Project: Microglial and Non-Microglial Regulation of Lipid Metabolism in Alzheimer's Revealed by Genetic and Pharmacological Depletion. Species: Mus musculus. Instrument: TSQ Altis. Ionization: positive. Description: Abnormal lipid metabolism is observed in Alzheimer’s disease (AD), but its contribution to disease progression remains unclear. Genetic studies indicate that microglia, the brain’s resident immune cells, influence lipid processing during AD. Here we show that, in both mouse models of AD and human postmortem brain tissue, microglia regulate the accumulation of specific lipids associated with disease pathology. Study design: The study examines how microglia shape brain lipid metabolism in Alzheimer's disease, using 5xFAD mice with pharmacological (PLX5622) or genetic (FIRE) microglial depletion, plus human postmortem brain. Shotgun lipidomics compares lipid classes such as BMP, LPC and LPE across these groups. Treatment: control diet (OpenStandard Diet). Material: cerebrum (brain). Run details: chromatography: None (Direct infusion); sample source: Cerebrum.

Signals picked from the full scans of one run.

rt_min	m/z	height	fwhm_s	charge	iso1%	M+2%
9.59	939.4	2.4e5	5	-	-	-
9.59	720.1	2.3e5	13	-	-	-
9.61	979.4	2.6e5	22	-	-	-
9.61	963.9	2.4e5	14	-	-	-
9.61	614.6	2.3e5	5	-	-	-
9.63	957.4	2.7e5	16	-	-	-
9.63	903.9	2.5e5	20	-	-	-
9.63	961.5	2.5e5	8	-	-	-
9.63	993.7	2.3e5	20	-	-	-
9.63	973.2	2.3e5	9	1	78	-
9.63	567.7	2.2e5	21	-	-	-
9.63	932.8	2.2e5	17	-	-	-
9.63	986.3	2.1e5	9	-	-	-
9.63	996.2	2.1e5	9	-	-	-
9.63	656.6	2.1e5	14	-	-	-
9.65	990.6	2.7e5	43	-	-	-
9.65	410.2	2.6e5	60	-	-	-
9.65	928.7	2.3e5	18	-	-	-
9.65	955.3	2.1e5	12	-	-	-
9.65	616.4	2.1e5	13	-	-	-
9.65	643.8	1.7e5	22	-	-	-
9.67	546.4	2.6e5	25	-	-	-
9.67	958.8	2.3e5	8	-	-	-
9.67	598.5	2.1e5	9	-	-	-
9.67	420.2	1.8e5	18	-	-	-
9.67	472.1	1.7e5	17	-	-	-
9.70	974.6	2.6e5	212	-	-	-
9.70	634.9	2.3e5	14	-	-	-
9.72	596.4	2.6e5	16	-	-	-
9.74	654.1	2.7e5	10	-	-	-
9.74	929.5	2.7e5	13	-	-	-
9.74	922.9	2.4e5	13	-	-	-
9.74	568.4	2.0e5	22	-	-	-
9.74	499.3	1.9e5	18	-	-	-
9.74	522.3	1.8e5	8	-	-	-
9.76	940.1	2.7e5	20	-	-	-
9.76	888.4	2.7e5	5	-	-	-
9.76	963.4	2.7e5	5	-	-	-
9.76	968.8	2.5e5	181	-	-	-
9.76	980.3	2.3e5	10	-	-	-
